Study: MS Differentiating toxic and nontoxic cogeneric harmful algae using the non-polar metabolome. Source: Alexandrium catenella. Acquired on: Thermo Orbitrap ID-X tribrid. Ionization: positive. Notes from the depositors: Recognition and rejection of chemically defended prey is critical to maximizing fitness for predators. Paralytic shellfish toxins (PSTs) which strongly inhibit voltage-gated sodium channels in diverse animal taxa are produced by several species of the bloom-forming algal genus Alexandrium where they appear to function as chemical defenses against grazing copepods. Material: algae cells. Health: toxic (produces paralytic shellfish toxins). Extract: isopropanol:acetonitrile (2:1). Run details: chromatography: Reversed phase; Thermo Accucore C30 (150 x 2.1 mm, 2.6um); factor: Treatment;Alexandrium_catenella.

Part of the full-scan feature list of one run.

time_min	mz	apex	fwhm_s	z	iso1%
6.94	1192.881	3.7e6	3	1	70
6.94	932.734	1.3e6	6	-	-
6.94	780.629	1.3e6	8	1	74
6.94	905.684	1.2e6	6	1	57
6.94	834.718	6.9e5	4	-	-
6.94	981.773	5.7e5	3	-	-
6.94	980.770	5.3e5	4	-	-
6.94	1047.807	4.9e5	3	-	-
6.94	1003.779	4.2e5	6	-	-
6.94	1011.842	4.2e5	4	-	-
6.95	954.755	3.1e6	4	1	60
6.95	889.632	2.5e6	3	1	54
6.95	968.770	1.9e6	5	1	96
6.95	860.734	1.0e6	4	1	72
6.95	1209.908	9.6e5	3	1	61
6.95	1052.828	7.9e5	9	-	-
6.95	810.718	5.9e5	3	1	62
6.95	915.648	5.7e5	6	-	-
6.95	994.786	5.3e5	3	-	-
6.95	553.440	4.7e5	6	1	48
6.95	1214.863	4.3e5	4	-	-
6.95	1116.880	3.9e5	4	1	58
6.96	982.750	3.2e6	7	1	70
6.96	931.700	2.2e6	7	1	64
6.96	797.649	6.0e5	3	-	-
6.96	768.672	5.4e5	3	-	-
6.96	1033.651	4.0e5	4	-	-
6.96	972.707	4.0e5	3	-	-
6.97	1044.802	3.3e6	4	1	70
6.97	988.739	2.9e6	4	1	74
6.97	1008.765	1.5e6	7	1	68
6.97	1053.831	8.7e5	5	1	35
6.97	794.687	8.0e5	4	1	68
6.97	1313.048	6.3e5	4	1	88
6.97	1066.843	5.6e5	6	1	83
6.97	1903.381	4.1e5	2	1	144
6.97	1703.310	3.8e5	4	-	-
6.98	946.771	3.9e6	3	1	47
6.98	1081.308	3.1e6	3	1	85
6.98	1016.849	2.5e6	4	1	71
6.98	1030.865	1.6e6	4	1	72
6.98	840.729	1.5e6	3	1	53
6.98	923.765	1.3e6	3	-	-
6.98	948.708	9.5e5	3	1	89
6.98	902.736	9.1e5	6	-	-
6.98	896.676	8.3e5	3	-	-
6.98	1777.335	7.7e5	2	1	87
6.98	1095.323	6.1e5	3	1	105
6.98	974.802	5.2e5	2	-	-
6.98	1782.290	4.9e5	3	1	87
6.98	1271.001	4.7e5	4	1	123
6.98	1373.069	4.6e5	3	1	99
6.98	1029.793	4.5e5	8	-	-
6.98	1019.868	4.2e5	3	-	-
6.98	1082.328	4.2e5	3	-	-
6.98	1092.859	3.5e5	4	1	87
6.99	1218.948	3.3e6	4	1	87
6.99	884.734	3.1e6	8	1	63
6.99	948.786	2.9e6	3	1	63
6.99	925.711	2.7e6	3	1	56
6.99	976.817	1.4e6	3	1	69
6.99	899.695	1.4e6	8	1	39
6.99	878.745	1.1e6	6	1	67
6.99	796.645	9.5e5	4	-	-
6.99	889.689	8.1e5	5	-	-
6.99	965.742	7.7e5	4	-	-
6.99	1010.838	6.3e5	7	-	-
6.99	1651.288	5.5e5	3	1	160
6.99	1002.773	5.4e5	8	-	-
6.99	970.807	5.1e5	5	-	-
6.99	1012.787	5.1e5	8	-	-
6.99	1079.847	4.9e5	6	-	-
6.99	951.726	4.3e5	4	-	-
6.99	940.760	4.1e5	7	-	-
6.99	973.783	4.0e5	4	-	-
6.99	1415.116	3.8e5	2	-	-
7.00	868.703	1.8e6	3	1	50
7.00	758.630	1.1e6	4	1	43
7.00	846.661	1.1e6	4	1	58
7.00	822.661	1.0e6	3	1	47
7.00	996.823	9.6e5	9	1	55
7.00	890.723	8.0e5	3	1	71
7.00	832.703	7.8e5	6	1	42
7.00	930.755	7.2e5	3	-	-
7.00	1657.246	6.8e5	3	-	-
7.00	913.768	6.2e5	4	-	-
7.00	852.729	6.1e5	4	1	51
7.00	954.809	5.3e5	7	-	-
7.00	855.590	4.6e5	2	-	-
7.00	1078.844	4.0e5	8	-	-
7.00	877.711	3.8e5	3	-	-
7.00	876.708	3.6e5	2	-	-
7.01	915.705	1.2e6	6	1	70
7.01	813.658	5.5e5	3	-	-
7.01	995.847	4.9e5	7	-	-
7.01	854.687	4.1e5	3	-	-
7.02	782.666	3.7e6	4	1	58
7.02	872.677	1.4e6	7	1	66
7.02	878.781	1.2e6	4	1	62
7.02	980.825	7.1e5	6	-	-
7.02	1574.971	4.1e5	2	-	-
7.02	1428.076	3.8e5	3	1	101
7.03	712.588	1.8e6	4	1	42
7.03	941.663	1.5e6	6	1	75
7.03	892.703	8.9e5	3	1	46
7.03	892.797	6.8e5	4	1	62
7.03	863.616	6.4e5	4	1	44
7.03	928.797	6.4e5	4	1	74
7.03	917.664	5.9e5	2	-	-
7.03	940.739	5.1e5	3	1	65
7.03	695.561	4.5e5	3	-	-
7.03	903.785	3.8e5	2	-	-
7.04	1006.786	3.4e6	4	1	70
7.04	796.682	2.9e6	4	1	53
7.04	1020.802	2.4e6	3	1	65
7.04	808.703	2.2e6	5	1	53
7.04	858.718	1.5e6	5	1	74
7.04	942.755	8.6e5	4	1	69
7.04	929.743	8.5e5	3	-	-
7.04	996.801	8.4e5	3	1	70
7.04	928.739	7.5e5	4	-	-
7.04	836.734	5.9e5	6	1	46
7.04	1204.933	3.6e5	4	1	82
7.04	902.781	3.5e5	7	-	-
7.05	888.699	2.9e6	3	1	32
7.05	959.731	1.7e6	4	1	41
7.05	966.812	1.4e6	5	1	64
7.05	983.790	1.0e6	3	1	31
7.05	1955.413	7.7e5	3	-	-
7.05	924.708	7.5e5	4	-	-
7.05	1007.652	6.8e5	4	1	57
7.05	996.750	4.1e5	6	1	86
7.05	1158.818	3.8e5	2	1	107
7.05	1038.870	3.8e5	3	1	84
7.05	1046.817	4.0e6	3	1	84
7.05	882.718	4.0e6	4	1	59
7.05	978.813	3.4e6	4	1	79
7.05	967.679	3.2e6	4	1	61
7.05	952.797	2.4e6	4	1	76
7.05	1606.153	2.2e6	3	1	88
7.05	898.692	1.9e6	3	-	-
7.05	991.758	1.6e6	4	1	49
7.05	1013.734	1.5e6	3	-	-
7.05	1956.416	1.5e6	3	1	73
7.05	928.761	1.3e6	4	-	-
7.05	1042.786	1.2e6	3	1	71
7.05	871.573	1.1e6	3	-	-
7.05	1024.854	1.0e6	3	1	75
7.05	918.718	8.6e5	5	1	62
7.05	902.745	8.5e5	6	-	-
7.05	1200.959	8.2e5	4	1	98
7.05	981.832	7.8e5	5	1	28
7.05	862.750	7.6e5	5	1	48
7.05	1931.412	7.2e5	3	1	185
7.05	978.776	7.1e5	8	1	64
7.05	1398.937	6.9e5	3	1	124
7.05	985.747	5.7e5	4	-	-
7.05	1050.870	5.1e5	2	-	-
7.05	834.718	5.0e5	4	-	-
7.05	918.776	4.7e5	3	-	-
7.05	1907.406	4.3e5	2	-	-
7.05	1937.371	4.3e5	3	-	-
7.05	945.738	4.1e5	6	-	-
7.05	955.816	4.0e5	3	-	-
7.05	372.319	4.0e5	4	-	-
7.05	1367.404	3.9e5	4	-	-
7.06	992.827	2.0e6	4	1	56
7.06	952.760	1.5e6	8	1	58
7.06	860.734	9.9e5	5	-	-
7.06	1103.773	9.6e5	5	1	63
7.06	772.645	6.4e5	3	-	-
7.06	1829.366	5.8e5	3	1	156
7.06	855.727	5.4e5	4	-	-
7.06	1399.063	4.6e5	4	-	-
7.06	942.703	4.4e5	4	-	-
7.06	782.645	4.1e5	6	-	-
7.06	1059.666	3.6e5	4	-	-
7.06	983.653	3.6e5	3	-	-
7.07	1224.865	4.0e6	3	1	70
7.07	784.645	3.2e6	4	1	60
7.07	932.762	1.7e6	4	1	35
7.07	907.758	1.2e6	4	-	-
7.07	988.854	7.0e5	4	-	-
7.07	854.724	6.0e5	3	-	-
7.07	865.691	4.0e5	5	1	61
7.07	473.431	4.0e5	6	-	-
7.07	1835.326	3.8e5	3	-	-
7.07	960.766	3.6e5	7	-	-
7.08	810.661	9.9e5	6	-	-
7.08	921.774	7.5e5	6	-	-
7.08	810.697	7.4e5	6	1	44
7.08	1250.881	6.9e5	3	1	90
7.08	1232.885	5.6e5	6	1	100
7.08	903.748	4.2e5	10	-	-
7.09	841.632	1.0e6	4	1	49
7.09	822.661	6.7e5	4	-	-
7.09	804.672	5.9e5	4	1	55
7.09	972.823	5.4e5	6	1	81
7.09	1379.106	5.3e5	4	1	108
7.09	1400.067	4.6e5	6	-	-
